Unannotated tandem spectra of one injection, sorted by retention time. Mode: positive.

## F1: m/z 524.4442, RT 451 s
  Mz = 104.1099 i = 2844
  Mz = 184.0408 i = 3147
  Mz = 184.0813 i = 2932
  Mz = 194.9330 i = 2457
  Mz = 252.2806 i = 5645
  Mz = 279.1864 i = 2585
  Mz = 308.3349 i = 6162
  Mz = 337.8904 i = 2932
  Mz = 365.3531 i = 7627
  Mz = 379.2033 i = 2585
  Mz = 379.9788 i = 2544
  Mz = 393.3504 i = 2759
  Mz = 409.0722 i = 2759
  Mz = 411.3553 i = 8623
  Mz = 415.3067 i = 3276
  Mz = 434.9156 i = 2457
  Mz = 522.6060 i = 10000
  Mz = 524.4507 i = 2932

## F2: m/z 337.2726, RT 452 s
  Mz = 135.1158 i = 4075
  Mz = 136.9332 i = 5371
  Mz = 140.9541 i = 5093
  Mz = 176.9396 i = 5000
  Mz = 184.0273 i = 6206
  Mz = 212.9209 i = 4722
  Mz = 224.9073 i = 4722
  Mz = 235.9333 i = 4907
  Mz = 238.8648 i = 4536
  Mz = 242.9320 i = 10000
  Mz = 274.9000 i = 4536
  Mz = 276.9008 i = 4907
  Mz = 278.8970 i = 5093
  Mz = 286.9041 i = 5371
  Mz = 293.8972 i = 5557
  Mz = 303.1225 i = 4353
  Mz = 314.9156 i = 4443
  Mz = 323.2341 i = 5742

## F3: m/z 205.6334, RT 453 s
  Mz = 97.0964 i = 1106
  Mz = 98.9763 i = 1298
  Mz = 100.9702 i = 1827
  Mz = 100.9862 i = 1682
  Mz = 112.9885 i = 2693
  Mz = 114.9650 i = 1202
  Mz = 115.0077 i = 2307
  Mz = 118.9510 i = 1971
  Mz = 119.9516 i = 2595
  Mz = 131.0028 i = 10000
  Mz = 149.0087 i = 2549
  Mz = 161.9587 i = 3125
  Mz = 165.9904 i = 2307
  Mz = 169.0272 i = 2307
  Mz = 182.9812 i = 1779
  Mz = 184.9491 i = 1731
  Mz = 202.9545 i = 1875

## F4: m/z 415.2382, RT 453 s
  Mz = 130.9952 i = 1494
  Mz = 136.9286 i = 1310
  Mz = 159.0767 i = 1379
  Mz = 201.1638 i = 1288
  Mz = 209.0300 i = 2023
  Mz = 265.1417 i = 1609
  Mz = 266.2869 i = 1356
  Mz = 279.9218 i = 1310
  Mz = 295.1973 i = 7954
  Mz = 296.1956 i = 3013
  Mz = 313.2051 i = 4941
  Mz = 314.2141 i = 3403
  Mz = 331.2151 i = 10000
  Mz = 338.8836 i = 1310
  Mz = 339.2134 i = 1379
  Mz = 354.2660 i = 1448
  Mz = 356.8704 i = 1356
  Mz = 413.3231 i = 3357

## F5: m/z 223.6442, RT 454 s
  Mz = 98.9743 i = 2739
  Mz = 112.9911 i = 2693
  Mz = 122.9519 i = 2421
  Mz = 131.0011 i = 10000
  Mz = 137.9599 i = 2512
  Mz = 139.0068 i = 2649
  Mz = 149.0135 i = 4246
  Mz = 150.9548 i = 2556
  Mz = 158.9337 i = 2466
  Mz = 158.9729 i = 6074
  Mz = 160.0723 i = 2556
  Mz = 166.9405 i = 2466
  Mz = 166.9610 i = 2512
  Mz = 175.1098 i = 2603
  Mz = 176.9822 i = 2693
  Mz = 191.9373 i = 2969
  Mz = 200.9465 i = 3196
  Mz = 209.0818 i = 2603

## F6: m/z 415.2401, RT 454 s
  Mz = 123.0424 i = 2321
  Mz = 130.9989 i = 1980
  Mz = 136.9332 i = 2115
  Mz = 140.0048 i = 2150
  Mz = 160.9194 i = 2218
  Mz = 187.1125 i = 1877
  Mz = 210.9709 i = 2150
  Mz = 221.1062 i = 2150
  Mz = 278.9171 i = 2969
  Mz = 295.1975 i = 5391
  Mz = 301.0333 i = 2286
  Mz = 313.2043 i = 10000
  Mz = 318.8658 i = 2218
  Mz = 331.2166 i = 8359
  Mz = 357.8900 i = 2115
  Mz = 374.8752 i = 1980
  Mz = 390.1874 i = 2184
  Mz = 401.1171 i = 2150

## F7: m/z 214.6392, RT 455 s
  Mz = 97.9927 i = 4067
  Mz = 122.0994 i = 3899
  Mz = 123.0778 i = 2712
  Mz = 125.9871 i = 3645
  Mz = 131.0043 i = 4238
  Mz = 144.9827 i = 4321
  Mz = 149.0439 i = 3474
  Mz = 155.0412 i = 5337
  Mz = 160.1176 i = 5254
  Mz = 164.9215 i = 6357
  Mz = 187.0608 i = 3474
  Mz = 200.9475 i = 10000
  Mz = 202.9630 i = 3135

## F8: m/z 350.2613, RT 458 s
  Mz = 109.1021 i = 1465
  Mz = 112.0283 i = 8369
  Mz = 131.0022 i = 4551
  Mz = 149.0135 i = 4983
  Mz = 205.0410 i = 1021
  Mz = 223.0521 i = 10000
  Mz = 224.0528 i = 996
  Mz = 231.1465 i = 5596
  Mz = 239.2400 i = 1656
  Mz = 240.1517 i = 1272
  Mz = 295.1963 i = 7129
  Mz = 296.2050 i = 1500
  Mz = 313.2076 i = 9458
  Mz = 313.2757 i = 1801
  Mz = 314.2080 i = 1044
  Mz = 331.2174 i = 6890
  Mz = 332.2215 i = 1704
  Mz = 350.2655 i = 1405

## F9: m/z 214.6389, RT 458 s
  Mz = 98.9763 i = 2196
  Mz = 100.9942 i = 2157
  Mz = 102.0148 i = 2825
  Mz = 125.9871 i = 1490
  Mz = 129.0480 i = 1647
  Mz = 131.0033 i = 10000
  Mz = 133.0050 i = 3726
  Mz = 134.9447 i = 1530
  Mz = 136.9379 i = 2157
  Mz = 137.0194 i = 2157
  Mz = 149.0136 i = 3687
  Mz = 151.8928 i = 1333
  Mz = 153.0183 i = 1960
  Mz = 173.1113 i = 1294
  Mz = 181.0186 i = 980
  Mz = 196.1400 i = 2666
  Mz = 199.0579 i = 3726
  Mz = 213.0806 i = 1921

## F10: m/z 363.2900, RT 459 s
  Mz = 112.9911 i = 4707
  Mz = 131.0202 i = 3865
  Mz = 133.0353 i = 5124
  Mz = 149.0220 i = 4707
  Mz = 170.9214 i = 5293
  Mz = 206.9290 i = 4119
  Mz = 209.1163 i = 4958
  Mz = 219.1308 i = 5293
  Mz = 288.8693 i = 5042
  Mz = 297.2160 i = 4538
  Mz = 300.8848 i = 4454
  Mz = 308.2899 i = 3950
  Mz = 313.2168 i = 4538
  Mz = 320.1393 i = 3697
  Mz = 320.2105 i = 4791
  Mz = 333.2541 i = 10000
  Mz = 334.2540 i = 4791
  Mz = 337.3685 i = 4623

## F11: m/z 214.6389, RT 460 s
  Mz = 84.9583 i = 2120
  Mz = 98.9703 i = 2400
  Mz = 112.9932 i = 4160
  Mz = 119.0834 i = 1920
  Mz = 125.1330 i = 2321
  Mz = 125.9827 i = 1920
  Mz = 128.9870 i = 3479
  Mz = 131.0024 i = 10000
  Mz = 131.9990 i = 2360
  Mz = 149.0125 i = 3879
  Mz = 149.0487 i = 1760
  Mz = 151.1089 i = 2600
  Mz = 156.9378 i = 2080
  Mz = 158.1518 i = 1720
  Mz = 167.0241 i = 2440
  Mz = 174.9781 i = 2480
  Mz = 182.9382 i = 2200
  Mz = 207.0636 i = 3201

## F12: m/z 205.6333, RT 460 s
  Mz = 95.0851 i = 1284
  Mz = 98.9774 i = 3418
  Mz = 112.9922 i = 6538
  Mz = 123.1219 i = 1881
  Mz = 131.0017 i = 10000
  Mz = 132.0055 i = 1743
  Mz = 134.9998 i = 1675
  Mz = 135.0371 i = 1605
  Mz = 135.1181 i = 1490
  Mz = 149.0133 i = 5503
  Mz = 150.0198 i = 1766
  Mz = 153.0035 i = 1284
  Mz = 156.9752 i = 1261
  Mz = 171.0385 i = 1261
  Mz = 174.0605 i = 1284
  Mz = 178.9360 i = 1238
  Mz = 191.9428 i = 1376
  Mz = 201.9521 i = 1467

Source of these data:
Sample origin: Homo sapiens
MS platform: maXis
Preparation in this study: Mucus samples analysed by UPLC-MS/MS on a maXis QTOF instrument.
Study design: Mucus samples from cystic fibrosis patients (paired lung and sinus), non-CF sinusitis patients and healthy controls were profiled by LC-MS/MS. The design allows comparing sample site (lung vs sinus) within patients.
Sample: material: sinus mucus
Project: CF sinusitis samples
